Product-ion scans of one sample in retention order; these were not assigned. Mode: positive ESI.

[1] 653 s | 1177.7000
**dominant, over 60%** 546.221, 1125.090, 1142.475
**major, 25 to 60%** 185.070, 595.738, 720.931, 721.390, 748.367, 847.105, 973.352, 1004.471, 1047.901, 1102.500, 1111.511

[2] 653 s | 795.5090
**dominant, over 60%** 385.184, 578.399, 626.279, 753.955, 754.451
**major, 25 to 60%** 148.099, 254.136, 353.668, 382.216, 417.126, 421.728, 601.321, 631.837, 649.395, 666.363, 674.132, 683.229, 685.082, 688.872, 718.209, 727.329, 733.449

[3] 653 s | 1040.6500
**dominant, over 60%** 1040.635
**minor, 5 to 25%** 1023.614, 1024.608
**trace, up to 5%** 105.068, 105.075, 131.066, 133.085, 133.093, 177.117, 252.150, 265.171, 309.188, 353.216, 434.259, 507.295, 517.174, 556.812, 703.334, 731.077, 1015.050, 1025.622, 1036.208

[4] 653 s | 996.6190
**dominant, over 60%** 996.609
**minor, 5 to 25%** 175.108, 177.124, 329.183, 354.217, 355.122, 373.225, 433.248, 477.279, 485.276, 573.353, 656.417, 691.982, 771.436, 811.546, 825.461, 829.492, 867.520, 978.896, 979.561, 979.607, 980.592

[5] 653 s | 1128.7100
**dominant, over 60%** 1128.713
**minor, 5 to 25%** 105.068, 221.136, 291.156, 328.179, 387.189, 442.329, 512.276, 555.245, 837.083, 838.487, 840.482, 886.541, 933.459, 960.432, 965.998, 1012.628, 1045.575, 1089.004, 1111.673, 1112.645, 1120.517

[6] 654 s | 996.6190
**dominant, over 60%** 996.608
**minor, 5 to 25%** 265.168, 309.203, 373.227, 756.718, 875.515, 876.509, 979.580, 979.994
**trace, up to 5%** 133.090, 175.108, 271.155, 329.187, 355.223, 379.240, 486.306, 611.368, 637.401, 771.461, 845.676, 967.023, 980.576

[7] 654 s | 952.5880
**dominant, over 60%** 952.592
**minor, 5 to 25%** 133.086, 133.096, 177.115, 219.131, 309.196, 329.188, 330.199, 334.204, 357.207, 373.215, 399.275, 451.391, 477.293, 478.287, 516.889, 727.467, 831.475, 916.234, 935.558, 936.546, 936.588

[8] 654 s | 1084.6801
**dominant, over 60%** 1084.681
**minor, 5 to 25%** 133.080, 133.087, 251.154, 310.203, 329.201, 373.215, 433.252, 493.132, 866.709, 914.412, 928.547, 958.571, 963.565, 995.550, 1031.658, 1038.998, 1061.596, 1067.609, 1067.635, 1068.648, 1068.674

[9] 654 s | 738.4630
**dominant, over 60%** 738.469
**minor, 5 to 25%** 607.875
**trace, up to 5%** 99.080, 202.076, 294.201, 343.208, 385.183, 419.190, 440.134, 549.471, 557.313, 608.691, 622.220, 629.274, 646.875, 663.534, 667.901, 679.305, 693.400, 693.980, 697.179, 721.258

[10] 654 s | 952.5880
**dominant, over 60%** 952.576
**minor, 5 to 25%** 133.091, 477.282, 727.433, 728.443, 831.503, 935.544, 936.557, 936.592, 944.969
**trace, up to 5%** 89.057, 133.085, 330.208, 371.209, 373.212, 376.233, 409.055, 690.785, 725.424, 831.477, 832.503, 935.595

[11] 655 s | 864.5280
**dominant, over 60%** 864.530
**major, 25 to 60%** 133.086, 743.433, 848.503
**minor, 5 to 25%** 105.076, 177.118, 209.142, 221.129, 223.159, 253.160, 265.166, 277.151, 309.192, 327.176, 373.232, 464.283, 486.773, 655.384, 743.401, 744.433, 847.493, 847.530

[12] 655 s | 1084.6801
**dominant, over 60%** 1068.613
**major, 25 to 60%** 105.075, 133.090, 329.170, 485.306, 486.296, 623.322, 633.226, 780.195, 815.163, 875.437, 1001.541, 1027.510, 1068.667
**minor, 5 to 25%** 309.190, 478.281, 584.115, 599.492, 742.521, 949.262, 1064.562, 1067.618

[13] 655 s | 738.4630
**dominant, over 60%** 387.180, 440.157, 641.464, 658.300, 667.158, 721.290
**major, 25 to 60%** 117.090, 189.165, 305.242, 319.226, 483.335, 534.779, 544.976, 572.335, 575.763, 581.261, 593.024, 605.013, 685.444, 689.370, 691.496, 720.624

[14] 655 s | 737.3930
**dominant, over 60%** 299.157, 402.221, 549.337, 582.294, 622.131
**major, 25 to 60%** 90.057, 111.045, 149.087, 274.142, 360.289, 455.063, 466.341, 504.324, 556.788, 576.957, 593.147, 595.437, 678.133, 693.449, 696.460, 697.304

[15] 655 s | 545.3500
**dominant, over 60%** 135.115, 170.088, 238.223, 274.190, 277.234, 317.197, 327.264, 391.334, 392.231, 434.070, 461.186, 487.370, 489.226
**major, 25 to 60%** 160.120, 179.147, 219.159, 231.159, 249.072, 329.946, 381.175, 468.151, 525.304

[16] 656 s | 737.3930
**dominant, over 60%** 737.402
**trace, up to 5%** 129.075, 256.090, 273.023, 385.191, 401.139, 407.301, 413.193, 453.378, 470.465, 556.315, 563.321, 573.726, 588.855, 610.679, 618.446, 633.353, 666.970, 682.298, 702.109, 702.952, 722.497

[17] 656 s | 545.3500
**dominant, over 60%** 379.162, 501.085, 512.267, 527.213
**major, 25 to 60%** 128.072, 196.069, 237.142, 275.120, 301.005, 303.231, 308.240, 324.172, 326.389, 329.181, 335.184, 335.234, 352.293, 392.964, 405.687, 487.106, 489.276, 504.330

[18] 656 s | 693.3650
**dominant, over 60%** 184.079
**major, 25 to 60%** 184.070
**minor, 5 to 25%** 133.084, 158.057, 303.261, 322.357, 344.108, 361.148, 432.239, 449.842, 521.782, 551.515, 558.340, 590.129, 594.979, 609.233, 615.206, 633.420, 648.344, 669.028, 681.394, 685.617

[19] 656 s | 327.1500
**dominant, over 60%** 225.071, 225.082, 240.101, 310.176
**major, 25 to 60%** 211.055, 212.068, 226.073, 226.085, 239.089, 239.100, 253.113, 267.118, 310.195, 311.195
**minor, 5 to 25%** 211.072, 254.104, 269.011, 285.114, 292.217, 295.153, 311.169, 311.181

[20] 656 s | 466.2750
**dominant, over 60%** 385.181
**trace, up to 5%** 183.105, 224.949, 239.153, 253.013, 255.235, 363.746

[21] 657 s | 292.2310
**dominant, over 60%** 236.025
**major, 25 to 60%** 91.054, 95.092, 105.075, 137.089, 145.099, 153.075, 179.980, 203.033, 208.135, 219.179, 220.132, 221.194, 236.124, 246.091, 247.233, 249.000, 250.979, 264.143, 276.189, 276.237
**minor, 5 to 25%** 192.073

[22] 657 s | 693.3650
**dominant, over 60%** 184.074
**major, 25 to 60%** 609.024
**minor, 5 to 25%** 312.726, 330.167, 360.266, 370.388, 386.187, 389.265, 486.152, 490.853, 497.191, 502.078, 560.946, 593.346, 603.163, 612.230, 614.834, 631.342, 644.614, 647.193, 650.389, 675.425

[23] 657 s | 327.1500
**dominant, over 60%** 225.075, 310.175
**major, 25 to 60%** 211.056, 212.069, 226.077, 239.088, 240.094, 253.101, 311.180
**minor, 5 to 25%** 197.039, 211.069, 212.059, 214.051, 237.213, 238.092, 245.188, 251.128, 255.121, 267.120, 268.136, 269.265, 271.014

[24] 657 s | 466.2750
**dominant, over 60%** 385.177
**major, 25 to 60%** 385.192
**minor, 5 to 25%** 422.233
**trace, up to 5%** 193.086, 224.941, 224.952, 283.176, 422.254, 423.230, 425.314

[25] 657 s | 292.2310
**dominant, over 60%** 81.074, 82.078, 146.107, 251.970, 263.077
**major, 25 to 60%** 91.055, 95.087, 109.105, 117.071, 123.122, 140.106, 215.036, 224.125, 233.131, 237.098, 243.018, 248.148, 249.233, 250.167, 250.970, 262.987, 264.145

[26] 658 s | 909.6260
**dominant, over 60%** 909.613
**minor, 5 to 25%** 646.525, 700.453, 788.493, 892.517
**trace, up to 5%** 304.141, 329.200, 373.223, 378.328, 428.747, 445.214, 552.315, 664.356, 687.375, 692.079, 762.225, 766.873, 789.485, 825.361, 827.942, 891.130, 892.540

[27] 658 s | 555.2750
**dominant, over 60%** 105.069, 514.340
**major, 25 to 60%** 96.009, 105.077, 133.082, 158.062, 227.133, 235.142, 236.106, 237.064, 261.197, 261.912, 296.136, 298.278, 371.241, 385.171, 400.341, 440.246, 455.251, 456.942, 475.095, 537.436

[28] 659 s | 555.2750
**dominant, over 60%** 105.072, 133.091, 227.124, 227.138, 268.195, 287.110, 301.152, 363.691, 371.236, 454.402, 499.305, 538.514
**major, 25 to 60%** 133.083, 173.155, 177.121, 210.092, 255.235, 270.239, 280.123, 329.204, 426.207, 441.228

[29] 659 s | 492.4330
**dominant, over 60%** 111.043, 156.134, 210.966, 258.149, 351.239, 360.294, 393.223
**major, 25 to 60%** 89.060, 181.117, 202.167, 255.077, 259.096, 267.150, 277.104, 303.094, 328.255, 352.989, 354.211, 371.091, 372.251, 381.270, 452.220

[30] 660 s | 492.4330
**dominant, over 60%** 184.071, 209.097, 321.247, 401.252, 451.237, 451.335
**major, 25 to 60%** 149.019, 193.123, 203.149, 233.191, 234.181, 273.177, 278.207, 285.154, 295.158, 316.105, 342.097, 368.931, 388.134, 446.378, 451.220, 451.297

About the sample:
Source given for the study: cover crops
Preparation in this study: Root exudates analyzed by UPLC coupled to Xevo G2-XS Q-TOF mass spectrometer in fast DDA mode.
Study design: Root exudates of about 19 cover crop species were profiled by untapped LC-MS/MS in data-dependent acquisition mode. Each species has about three replicates, alongside pooled QC and blank samples. The design supports comparing exudate profiles between species.
Material: root exudate
Data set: CoverCrop RootExudates LCMS/MS DDA
